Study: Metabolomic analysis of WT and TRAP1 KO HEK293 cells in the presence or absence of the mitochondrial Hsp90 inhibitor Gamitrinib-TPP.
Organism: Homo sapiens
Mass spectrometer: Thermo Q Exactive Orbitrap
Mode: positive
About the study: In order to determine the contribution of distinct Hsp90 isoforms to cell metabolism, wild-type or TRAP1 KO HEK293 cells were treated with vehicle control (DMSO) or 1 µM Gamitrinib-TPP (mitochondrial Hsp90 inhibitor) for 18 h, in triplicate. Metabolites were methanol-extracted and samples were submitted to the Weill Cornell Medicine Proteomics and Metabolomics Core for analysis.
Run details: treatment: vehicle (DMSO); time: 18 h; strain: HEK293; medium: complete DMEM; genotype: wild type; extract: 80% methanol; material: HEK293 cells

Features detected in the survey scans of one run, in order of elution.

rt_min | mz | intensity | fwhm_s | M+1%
17.45 | 464.018 | 9.4e4 | 18 | 14
17.45 | 388.022 | 8.2e4 | 18 | 16
17.45 | 339.103 | 4.4e4 | 16 | -
17.45 | 382.014 | 4.3e4 | 16 | -
17.45 | 194.045 | 3.6e4 | 16 | -
17.45 | 276.071 | 3.5e4 | 17 | -
17.45 | 687.111 | 3.1e4 | 10 | -
17.45 | 410.004 | 2.5e4 | 18 | -
17.45 | 286.056 | 2.2e4 | 16 | -
17.45 | 581.974 | 2.0e4 | 16 | -
17.47 | 486.001 | 3.2e4 | 20 | -
17.47 | 117.102 | 2.2e4 | 389 | -
17.50 | 549.981 | 2.5e4 | 20 | -
17.50 | 464.004 | 2.2e4 | 14 | -
17.67 | 246.922 | 4.5e4 | 218 | -
17.71 | 220.925 | 1.8e5 | 231 | -
17.76 | 236.899 | 3.0e4 | 239 | -
17.78 | 309.095 | 2.0e4 | 92 | -
17.85 | 115.075 | 1.8e4 | 386 | -
17.94 | 346.881 | 2.8e4 | 92 | -
17.96 | 393.298 | 4.5e4 | 239 | -
17.98 | 321.221 | 5.2e4 | 52 | -
18.00 | 151.087 | 2.8e4 | 388 | -
18.00 | 103.131 | 2.4e4 | 325 | -
18.00 | 186.113 | 2.0e4 | 392 | -
18.02 | 298.903 | 3.8e4 | 143 | -
18.05 | 380.894 | 1.9e4 | 90 | -
18.07 | 246.933 | 2.7e4 | 89 | -
18.07 | 324.899 | 2.5e4 | 89 | -
18.07 | 377.925 | 2.4e4 | 141 | -
18.07 | 281.968 | 2.1e4 | 102 | -
18.09 | 287.948 | 2.2e4 | 128 | -
18.11 | 261.121 | 3.2e4 | 96 | -
18.13 | 338.884 | 2.2e4 | 87 | -
18.18 | 402.875 | 2.5e4 | 117 | -
18.22 | 153.066 | 2.1e4 | 137 | -
18.27 | 414.877 | 2.6e4 | 86 | -
18.27 | 427.932 | 2.3e4 | 142 | -
18.38 | 274.994 | 2.0e4 | 108 | -
18.38 | 428.037 | 1.9e4 | 21 | -
18.49 | 320.884 | 1.9e4 | 141 | -
18.49 | 389.977 | 1.8e4 | 111 | -
18.51 | 321.913 | 3.4e4 | 91 | -
18.51 | 355.944 | 1.9e4 | 155 | -
18.53 | 335.945 | 2.2e4 | 89 | -
18.55 | 110.060 | 3.5e4 | 388 | -
18.57 | 236.113 | 6.3e4 | 394 | -
18.64 | 141.066 | 3.3e4 | 390 | -
18.64 | 304.899 | 2.0e4 | 91 | -
18.66 | 652.842 | 2.2e4 | 83 | -
18.68 | 222.001 | 6.3e4 | 160 | -
18.68 | 432.888 | 5.1e4 | 138 | -
18.68 | 400.887 | 4.1e4 | 89 | -
18.71 | 234.077 | 8.6e4 | 239 | -
18.71 | 476.852 | 3.0e4 | 85 | -
18.71 | 456.858 | 2.6e4 | 141 | -
18.71 | 468.854 | 2.5e4 | 66 | -
18.71 | 159.065 | 2.5e4 | 280 | -
18.71 | 394.932 | 2.4e4 | 82 | -
18.71 | 299.978 | 2.0e4 | 115 | -
18.71 | 313.934 | 2.0e4 | 141 | -
18.73 | 346.982 | 7.1e4 | 96 | -
18.73 | 370.982 | 3.1e4 | 129 | -
18.75 | 242.907 | 4.3e4 | 145 | -
18.75 | 210.957 | 2.4e4 | 60 | -
18.77 | 352.971 | 3.3e4 | 112 | -
18.77 | 152.128 | 2.4e4 | 260 | -
18.80 | 164.136 | 3.2e4 | 297 | -
18.80 | 331.944 | 2.8e4 | 141 | -
18.82 | 186.034 | 2.3e5 | 166 | 7
18.82 | 322.910 | 1.1e5 | 96 | -
18.82 | 247.004 | 4.9e4 | 82 | -
18.82 | 374.903 | 4.8e4 | 69 | -
18.82 | 339.971 | 4.2e4 | 83 | -
18.82 | 259.190 | 2.8e4 | 426 | -
18.82 | 202.123 | 2.2e4 | 383 | -
18.82 | 262.982 | 2.0e4 | 133 | -
18.84 | 227.061 | 2.5e5 | 156 | 10
18.84 | 454.869 | 7.5e4 | 87 | -
18.84 | 275.978 | 7.5e4 | 139 | -
18.84 | 222.005 | 3.3e4 | 145 | -
18.84 | 424.858 | 2.7e4 | 86 | -
18.86 | 133.086 | 2.5e4 | 323 | -
18.86 | 315.971 | 2.2e4 | 77 | -
18.86 | 76.076 | 2.0e4 | 390 | -
18.88 | 144.928 | 9.2e4 | 134 | -
18.88 | 298.944 | 6.7e4 | 83 | -
18.88 | 186.995 | 4.5e4 | 94 | -
18.88 | 245.071 | 3.8e4 | 83 | -
18.88 | 239.027 | 2.2e4 | 64 | -
18.88 | 244.933 | 2.1e4 | 86 | -
18.91 | 452.881 | 1.3e5 | 85 | -
18.91 | 351.937 | 9.2e4 | 92 | -
18.91 | 180.159 | 7.4e4 | 385 | -
18.91 | 375.937 | 5.7e4 | 89 | -
18.91 | 206.027 | 5.3e4 | 150 | -
18.91 | 278.903 | 4.5e4 | 89 | -
18.91 | 216.012 | 3.7e4 | 112 | -
18.91 | 106.972 | 1.9e4 | 152 | -
18.93 | 88.112 | 1.9e5 | 433 | -
18.93 | 203.061 | 9.5e4 | 116 | -
18.93 | 329.005 | 4.6e4 | 279 | -
18.93 | 258.022 | 3.8e4 | 110 | -
18.93 | 146.019 | 3.7e4 | 139 | -
18.93 | 204.923 | 2.2e4 | 85 | -
18.93 | 377.276 | 2.1e4 | 17 | -
18.93 | 276.962 | 1.9e4 | 87 | -
18.95 | 240.011 | 7.6e4 | 130 | -
18.95 | 198.001 | 6.1e4 | 146 | -
18.95 | 264.011 | 5.6e4 | 142 | -
18.95 | 121.086 | 3.2e4 | 237 | -
18.95 | 234.918 | 1.9e4 | 79 | -
19.64 | 98.071 | 3.6e4 | 5 | -
19.70 | 84.081 | 6.9e4 | 4 | 6
19.70 | 114.073 | 6.3e4 | 4 | -
19.70 | 136.062 | 5.6e4 | 8 | -
19.70 | 223.064 | 4.6e4 | 6 | -
19.70 | 101.096 | 3.3e4 | 4 | -
19.70 | 71.086 | 2.5e4 | 6 | -
19.70 | 81.045 | 2.3e4 | 7 | -
19.70 | 87.081 | 2.2e4 | 6 | -
19.70 | 123.079 | 1.8e4 | 4 | -
19.70 | 90.073 | 1.8e4 | 4 | -
19.73 | 102.055 | 7.0e4 | 6 | -
19.73 | 83.060 | 2.5e4 | 6 | -
19.73 | 104.034 | 2.4e4 | 6 | -
19.82 | 146.165 | 3.4e4 | 10 | 8
19.82 | 142.035 | 2.8e4 | 7 | 6
19.82 | 329.005 | 1.9e4 | 10 | -
19.84 | 98.071 | 6.4e4 | 6 | -
19.84 | 158.013 | 3.5e4 | 11 | -
19.84 | 101.096 | 2.3e4 | 6 | -
19.86 | 247.094 | 4.3e4 | 25 | 12
19.86 | 147.076 | 3.9e4 | 7 | -
19.86 | 183.062 | 2.2e4 | 22 | -
19.89 | 83.060 | 9.5e4 | 10 | -
19.89 | 104.034 | 8.4e4 | 5 | -
19.89 | 81.045 | 6.9e4 | 7 | -
19.89 | 87.080 | 6.2e4 | 5 | -
19.89 | 71.086 | 4.9e4 | 5 | -
19.89 | 148.060 | 3.7e4 | 8 | -
19.91 | 129.127 | 4.1e4 | 8 | -
19.93 | 85.076 | 3.0e4 | 7 | -
20.03 | 191.066 | 2.1e4 | 34 | -
20.07 | 149.056 | 4.4e4 | 32 | -
20.07 | 163.071 | 1.8e4 | 38 | -
20.09 | 104.034 | 1.7e5 | 25 | 4
20.09 | 168.050 | 8.2e4 | 44 | -
20.09 | 126.016 | 7.4e4 | 32 | -
20.09 | 134.045 | 6.3e4 | 38 | -
20.09 | 173.006 | 6.2e4 | 44 | -
20.09 | 150.040 | 4.0e4 | 30 | -
20.09 | 156.027 | 3.6e4 | 29 | -
20.09 | 157.022 | 3.0e4 | 27 | -
20.09 | 172.022 | 2.8e4 | 34 | -
20.09 | 135.040 | 2.0e4 | 25 | -
20.12 | 151.024 | 8.0e4 | 43 | -
20.14 | 124.083 | 2.4e4 | 10 | -
20.14 | 124.091 | 2.0e4 | 15 | -
20.25 | 118.050 | 2.2e5 | 25 | -
20.25 | 140.032 | 8.2e4 | 34 | -
20.25 | 172.072 | 5.6e4 | 37 | -
20.25 | 145.061 | 5.0e4 | 37 | -
20.25 | 144.077 | 4.5e4 | 36 | -
20.25 | 161.056 | 3.0e4 | 30 | -
20.25 | 158.056 | 3.0e4 | 29 | -
20.25 | 131.045 | 2.8e4 | 21 | -
20.25 | 119.045 | 2.5e4 | 25 | -
20.25 | 155.043 | 2.0e4 | 34 | -
20.25 | 173.056 | 1.8e4 | 23 | -
20.28 | 299.062 | 4.3e4 | 30 | -
20.28 | 299.079 | 3.7e4 | 30 | -
20.28 | 124.092 | 2.5e4 | 29 | -
20.30 | 161.082 | 1.7e5 | 33 | 8
20.30 | 71.086 | 1.1e5 | 26 | 9
20.30 | 224.063 | 4.5e4 | 29 | -
20.32 | 179.093 | 2.7e5 | 29 | -
20.32 | 87.080 | 2.5e5 | 21 | -
20.32 | 87.092 | 2.3e5 | 12 | -
20.32 | 137.082 | 2.0e5 | 29 | -
20.32 | 178.109 | 2.0e5 | 32 | 11
20.32 | 133.061 | 1.9e5 | 37 | 5
20.32 | 98.096 | 1.8e5 | 22 | -
20.32 | 128.118 | 1.8e5 | 25 | 7
20.32 | 149.082 | 1.7e5 | 30 | -
20.32 | 117.066 | 1.6e5 | 29 | -
20.32 | 90.073 | 1.6e5 | 21 | -
20.32 | 100.063 | 1.5e5 | 11 | -
20.32 | 99.079 | 1.3e5 | 10 | -
20.32 | 126.066 | 1.0e5 | 29 | -
20.32 | 85.040 | 9.3e4 | 11 | -
20.32 | 112.112 | 8.5e4 | 12 | -
20.32 | 135.079 | 7.6e4 | 29 | -
20.32 | 115.112 | 7.4e4 | 19 | -
20.32 | 143.082 | 7.1e4 | 33 | -
20.32 | 159.076 | 7.0e4 | 37 | -
20.32 | 130.061 | 6.8e4 | 32 | -
20.32 | 91.050 | 6.3e4 | 19 | -
20.32 | 112.087 | 6.0e4 | 23 | -
20.32 | 166.109 | 6.0e4 | 30 | -
